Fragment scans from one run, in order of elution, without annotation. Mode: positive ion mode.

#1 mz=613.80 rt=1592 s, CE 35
173.125 9
232.193 7
315.103 5
360.308 15
386.419 8
388.177 8
405.320 15
425.461 9
429.896 23
441.088 33
443.109 8
447.903 100
449.284 73
451.089 12
452.933 8
485.274 12
499.103 8
531.155 31
532.106 45
542.868 19
567.190 5
595.257 30
596.044 11

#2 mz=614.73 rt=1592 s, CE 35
175.174 3
228.042 12
246.999 10
318.213 7
351.019 4
411.381 4
424.033 4
429.473 6
446.422 14
448.125 9
449.243 100
450.453 23
469.361 15
498.670 11
532.355 6
534.001 15
548.743 16
551.243 10
587.336 16
596.208 7
597.655 12
606.581 23

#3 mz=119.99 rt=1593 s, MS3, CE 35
92.994 72
102.869 100
113.893 5

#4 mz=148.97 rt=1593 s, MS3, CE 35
120.933 4
130.907 100

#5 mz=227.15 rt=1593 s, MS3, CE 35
116.039 18
181.033 13
209.084 100

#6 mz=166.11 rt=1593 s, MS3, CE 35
120.049 100
149.020 7

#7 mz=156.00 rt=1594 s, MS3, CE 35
94.917 4
109.987 100
138.033 1

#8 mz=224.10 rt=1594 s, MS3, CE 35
110.016 100

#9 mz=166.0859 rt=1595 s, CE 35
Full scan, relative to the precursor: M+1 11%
119.955 100
148.043 2
148.901 9

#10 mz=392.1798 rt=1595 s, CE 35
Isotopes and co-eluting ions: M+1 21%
120.039 5
165.991 51
209.116 3
227.049 100
374.448 1

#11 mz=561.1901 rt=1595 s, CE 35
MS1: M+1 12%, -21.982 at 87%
226.086 4
243.895 4
250.103 17
303.668 3
340.236 100
358.288 4
359.249 4
395.923 4
460.172 48
471.219 2
472.346 4
489.301 46
501.151 2
515.364 1
542.427 1
543.390 89
544.347 5

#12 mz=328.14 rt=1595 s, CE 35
282.077 2
292.347 1
310.158 100

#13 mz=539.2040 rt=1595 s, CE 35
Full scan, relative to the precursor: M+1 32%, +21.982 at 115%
227.939 6
318.129 99
325.098 2
335.885 7
362.424 1
363.720 3
371.340 2
373.190 2
374.299 7
389.878 2
391.473 1
408.474 11
409.251 20
410.345 3
431.008 2
437.473 1
449.491 1
456.738 1
468.517 2
494.324 4
503.278 2
520.551 15
521.318 100
522.197 7

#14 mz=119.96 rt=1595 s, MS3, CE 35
78.909 13
93.030 100
102.999 74

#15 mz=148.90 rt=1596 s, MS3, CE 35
70.155 8
130.995 100

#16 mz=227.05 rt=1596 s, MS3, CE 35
69.796 1
116.060 17
181.128 10
209.066 100

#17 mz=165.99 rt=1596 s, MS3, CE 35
119.988 100
137.331 1
148.981 4

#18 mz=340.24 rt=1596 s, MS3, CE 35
124.948 22
148.129 39
159.859 7
190.037 22
250.027 100
268.304 9

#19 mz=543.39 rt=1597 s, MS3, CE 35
244.191 2
249.951 3
268.124 6
325.269 2
336.682 5
340.267 100
351.018 7
358.154 12
400.031 4
414.340 4
453.178 5
471.295 9

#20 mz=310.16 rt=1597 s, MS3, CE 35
119.937 3
166.045 10
178.011 5
244.067 12
264.242 15
282.081 18
292.173 100

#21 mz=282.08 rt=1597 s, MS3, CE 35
211.610 6
264.201 100

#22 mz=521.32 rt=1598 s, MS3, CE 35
204.065 8
209.648 3
210.260 2
228.019 2
318.084 100
335.981 8
346.375 2
347.353 1
371.115 3
374.300 11
391.257 10
392.361 31
413.303 7
503.058 6
504.382 5

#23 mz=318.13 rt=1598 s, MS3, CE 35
107.865 5
125.989 51
138.123 10
162.698 2
168.104 100
168.882 8
186.093 8
210.017 7
227.988 65

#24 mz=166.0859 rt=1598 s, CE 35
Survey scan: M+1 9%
119.934 100
147.798 1
148.875 7

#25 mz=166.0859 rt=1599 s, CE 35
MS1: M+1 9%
120.034 16
120.983 100
148.906 2
149.955 11

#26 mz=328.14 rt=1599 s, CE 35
310.201 100

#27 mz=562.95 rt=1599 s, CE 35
313.969 4
316.142 4
317.966 8
336.299 5
340.016 11
341.238 94
342.328 8
345.008 5
359.242 6
369.303 5
395.995 7
396.822 26
398.872 9
420.995 6
449.154 5
461.151 41
462.189 13
472.060 7
473.321 5
480.246 22
489.078 4
490.381 20
502.360 6
520.319 5
526.834 11
542.262 4
544.169 100
545.387 15

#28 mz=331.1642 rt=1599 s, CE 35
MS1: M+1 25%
104.885 1
111.914 1
120.137 4
165.976 100
167.064 71
196.099 1
217.167 5
219.184 1
226.993 30
231.130 1
241.960 2
243.207 4
286.206 2
296.172 3
314.243 17
315.191 1
323.932 2

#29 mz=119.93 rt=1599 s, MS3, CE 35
92.980 100
102.895 17

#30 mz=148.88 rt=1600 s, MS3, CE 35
130.386 10
131.002 100

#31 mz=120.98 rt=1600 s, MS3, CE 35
91.842 18
92.988 44
94.046 57
103.901 100

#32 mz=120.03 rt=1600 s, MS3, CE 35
92.887 42
103.041 100

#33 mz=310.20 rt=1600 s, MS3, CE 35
119.994 2
132.005 1
166.045 7
178.110 5
244.147 11
264.107 15
282.173 15
292.187 100

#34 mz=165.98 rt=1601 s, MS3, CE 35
120.026 100
148.984 37

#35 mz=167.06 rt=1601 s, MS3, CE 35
121.022 100
148.430 10
149.757 9

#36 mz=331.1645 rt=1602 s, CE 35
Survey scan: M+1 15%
119.998 3
139.033 2
166.055 100
189.181 2
214.163 1
253.212 2
313.088 9
323.026 2

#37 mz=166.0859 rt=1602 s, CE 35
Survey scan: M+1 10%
119.981 14
120.954 100
148.867 2
149.987 8

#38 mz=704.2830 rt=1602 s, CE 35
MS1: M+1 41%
466.682 55
498.025 25
539.019 65
589.619 45
594.537 27
611.278 85
665.384 100

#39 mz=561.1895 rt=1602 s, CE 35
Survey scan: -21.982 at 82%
244.138 3
266.188 1
268.331 6
319.392 4
340.267 70
358.167 13
396.084 14
431.668 1
460.259 54
461.001 2
471.266 19
483.310 1
489.270 17
543.187 100
544.608 4

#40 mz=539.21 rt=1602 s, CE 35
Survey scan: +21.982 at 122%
167.975 3
210.016 2
228.142 4
245.771 1
308.339 3
318.212 99
325.235 3
336.223 6
364.375 1
374.383 2
375.985 1
390.421 3
392.471 1
408.259 3
409.462 6
431.161 5
432.940 1
448.844 1
494.331 7
502.994 1
521.082 100
522.221 5

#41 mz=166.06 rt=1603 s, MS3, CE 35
120.071 100
131.199 2
148.995 8

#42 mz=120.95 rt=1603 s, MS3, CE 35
91.909 8
93.022 12
94.021 100
103.952 31

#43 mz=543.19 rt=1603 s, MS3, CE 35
340.161 100
453.080 23
525.283 3

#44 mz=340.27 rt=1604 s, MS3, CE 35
112.944 4
124.932 12
148.106 8
168.068 33
190.052 30
249.943 100
267.883 19
322.341 25

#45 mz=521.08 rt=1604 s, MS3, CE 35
167.889 2
228.062 9
245.464 2
311.159 6
318.172 100
336.228 27
346.533 4
392.042 19
394.658 2
413.129 8
456.550 9
504.185 14

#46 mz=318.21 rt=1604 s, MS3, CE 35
126.016 22
138.088 11
149.858 8
167.991 28
210.283 23
227.892 100
228.738 3

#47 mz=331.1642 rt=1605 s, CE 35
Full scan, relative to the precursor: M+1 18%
119.894 4
165.998 100
192.045 1
212.170 3
213.949 2
255.003 3
285.158 3
309.210 2
311.233 3
312.218 3
313.150 6
313.952 2

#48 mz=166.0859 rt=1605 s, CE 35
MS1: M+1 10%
120.075 18
120.968 100
149.880 10

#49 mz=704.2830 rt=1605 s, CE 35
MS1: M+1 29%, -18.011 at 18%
225.997 13
330.261 38
376.149 40
454.286 34
460.375 16
521.248 57
539.228 100
555.635 33
570.153 8
573.168 94
575.402 12
588.536 74
618.743 26
621.856 27
658.258 32
660.048 31
686.420 31
687.600 32

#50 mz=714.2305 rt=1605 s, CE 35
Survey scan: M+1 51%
340.244 1
467.393 2
486.766 2
549.222 100
631.638 1
668.100 2
696.565 2

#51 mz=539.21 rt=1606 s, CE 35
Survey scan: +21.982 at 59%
227.944 5
284.974 4
313.306 2
318.122 71
326.314 2
335.977 10
353.717 1
358.316 2
386.218 2
393.347 2
409.374 14
410.349 4
422.334 1
439.311 2
487.842 5
494.562 2
495.408 3
503.212 4
521.154 100
521.816 2

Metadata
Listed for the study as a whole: food metagenome, blank sample
Mass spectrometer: LTQ-FT (Thermo Fisher Scientific)
Run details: organism: food metagenome; food: Cheese (Parmesan)
Data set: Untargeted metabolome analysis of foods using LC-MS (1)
